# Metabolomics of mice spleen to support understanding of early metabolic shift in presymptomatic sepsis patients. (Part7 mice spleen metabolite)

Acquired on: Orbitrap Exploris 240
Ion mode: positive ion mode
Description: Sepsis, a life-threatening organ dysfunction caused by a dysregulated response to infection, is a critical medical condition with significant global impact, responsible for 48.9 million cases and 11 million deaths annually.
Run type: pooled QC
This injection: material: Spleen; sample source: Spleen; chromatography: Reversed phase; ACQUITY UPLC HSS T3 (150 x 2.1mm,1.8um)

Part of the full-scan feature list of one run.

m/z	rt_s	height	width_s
198.124	74	9.1e5	3
124.087	74	8.9e5	3
332.193	74	8.5e5	3
247.985	74	8.3e5	3
533.258	74	6.1e5	3
349.033	74	4.2e5	2
271.104	74	3.2e5	3
207.098	75	2.3e6	3
104.071	75	1.0e6	3
270.120	75	6.4e5	3
189.087	75	3.5e5	2
234.108	75	1.7e6	4
160.097	75	6.5e5	3
161.128	76	2.8e6	3
249.072	76	1.2e6	3
122.027	76	7.2e5	3
290.146	76	5.7e5	3
180.087	76	5.5e5	7
84.081	76	2.8e5	3
289.162	77	1.6e6	3
285.119	77	5.5e5	4
145.050	77	3.5e5	5
85.028	77	3.4e5	5
205.082	77	1.0e6	3
235.165	77	1.0e6	3
144.102	77	9.9e5	4
203.053	77	7.6e5	5
219.027	77	4.6e5	4
244.093	77	4.1e5	3
217.082	78	5.9e5	3
176.103	78	4.2e5	3
73.969	78	3.2e5	11
244.165	79	5.8e5	3
166.053	79	3.8e5	3
241.129	79	3.8e5	3
189.087	79	3.7e5	3
233.063	79	3.0e5	5
363.235	79	8.4e5	3
247.153	79	3.9e5	3
204.098	80	1.1e6	3
186.087	80	8.4e5	3
262.103	80	8.4e5	5
187.071	80	7.3e5	3
173.042	80	6.0e5	4
318.202	80	4.4e5	3
168.087	80	3.4e5	3
187.037	80	2.9e6	3
113.000	80	2.8e6	3
204.087	80	2.2e6	3
198.089	80	1.9e6	3
184.073	80	1.9e6	5
201.087	80	1.4e6	3
222.097	80	1.1e6	3
235.092	80	1.0e6	3
244.079	80	1.0e6	3
186.076	80	8.8e5	3
159.076	80	8.8e5	5
260.053	80	8.6e5	3
256.069	80	6.4e5	2
240.096	80	6.4e5	3
138.055	80	4.1e5	3
168.066	80	3.5e5	3
199.069	80	2.9e5	4
117.959	81	1.5e6	6
110.071	81	6.4e5	3
86.060	82	1.1e6	3
370.074	82	7.4e5	3
290.146	83	1.4e6	3
192.980	83	3.4e5	3
111.148	83	5.0e5	3
202.078	84	2.0e6	4
102.091	84	1.3e6	3
191.103	84	1.2e6	3
69.137	84	1.0e6	3
163.110	84	8.2e5	3
85.028	84	7.7e5	3
172.166	84	7.5e5	3
203.086	84	7.0e5	4
173.092	84	4.9e5	3
275.135	85	2.3e6	3
69.045	85	1.2e6	4
257.124	85	4.1e5	3
88.076	85	3.8e5	6
188.176	85	2.6e6	3
245.077	85	1.3e6	3
263.087	85	1.3e6	3
289.187	86	2.3e6	3
177.087	86	1.3e6	3
247.042	86	6.2e5	3
263.016	86	3.7e5	3
335.865	86	3.2e5	2
76.076	87	6.5e5	3
237.054	87	4.3e5	3
390.210	87	3.8e5	2
347.193	87	3.4e5	3
278.128	87	1.6e6	3
391.182	87	9.0e5	3
382.182	87	7.6e5	2
230.113	87	3.9e5	4
205.082	88	2.0e6	3
337.161	88	1.7e6	3
221.113	88	1.2e6	3
222.097	88	8.6e5	5
183.074	88	4.2e5	3
276.155	88	4.1e5	2
215.995	89	7.7e5	3
559.194	89	6.3e5	3
445.138	89	6.3e5	3
162.076	89	4.9e5	3
276.119	89	4.8e5	3
444.130	89	3.6e5	3
262.103	89	3.1e5	3
330.075	89	2.9e5	3
137.071	89	1.1e6	3
120.066	90	2.6e6	3
204.087	90	1.1e6	5
102.055	90	6.5e5	3
187.071	90	5.6e5	5
244.079	90	5.1e5	5
138.055	91	7.7e5	4
186.076	91	5.9e5	5
247.042	91	3.6e5	4
176.128	91	3.5e5	3
224.113	92	1.0e6	3
447.067	92	4.7e5	3
87.055	93	6.3e5	2
194.048	93	5.8e5	2
130.050	93	5.4e5	3
89.964	93	5.2e5	9
115.070	93	3.0e5	2
161.092	93	3.0e6	3
133.080	93	3.0e6	3
244.165	93	2.9e6	2
148.060	93	2.9e6	3
200.103	93	1.9e6	3
227.114	93	1.8e6	3
276.192	93	1.7e6	2
117.959	93	1.4e6	12
187.071	93	1.2e6	3
144.102	93	1.1e6	3
205.082	93	9.5e5	3
272.172	93	9.1e5	2
133.074	93	6.9e5	3
250.085	93	6.9e5	3
377.203	93	5.6e5	2
262.103	93	5.4e5	3
162.956	93	5.2e5	4
173.092	93	5.1e5	2
129.102	93	5.0e5	3
235.092	93	4.8e5	3
130.086	93	4.4e5	3
201.632	93	4.3e5	3
248.124	93	4.1e5	3
278.128	93	4.0e5	3
221.113	93	3.9e5	3
179.048	93	3.4e5	4
374.113	93	3.4e5	2
245.077	93	3.2e5	3
88.039	93	3.2e5	3
228.170	93	3.2e5	2
275.171	93	3.0e5	2
172.108	93	3.0e5	3
428.176	93	3.0e5	2
319.022	93	2.9e5	2
74.060	94	4.2e5	3
244.129	95	1.1e6	3
237.135	95	8.0e5	3
156.077	95	7.5e5	3
260.197	95	7.4e5	3
215.016	95	6.6e5	4
193.064	95	5.8e5	3
126.022	95	3.6e5	2
168.032	96	2.8e5	3
186.106	97	1.3e6	3
232.092	97	6.5e5	3
277.103	97	2.6e6	3
259.092	97	1.9e6	3
283.169	97	4.6e5	4
223.075	97	3.3e5	3
84.044	99	9.8e5	4
118.086	99	1.1e6	11
217.118	100	1.5e6	4
217.068	100	5.1e5	4
69.045	100	4.1e5	11
535.236	100	3.4e5	4
288.228	101	1.4e6	4
163.060	101	3.7e5	4
89.964	102	5.8e5	17
260.172	102	9.9e5	4
275.171	102	5.0e5	4
74.096	103	1.5e6	2
194.048	103	2.9e5	4
248.160	104	2.7e6	4
117.959	105	1.4e6	12
73.969	105	3.7e5	44
302.067	106	6.8e5	3
204.147	106	6.1e5	3
147.076	107	2.2e6	3
133.061	107	3.6e5	3
215.103	107	2.8e5	3
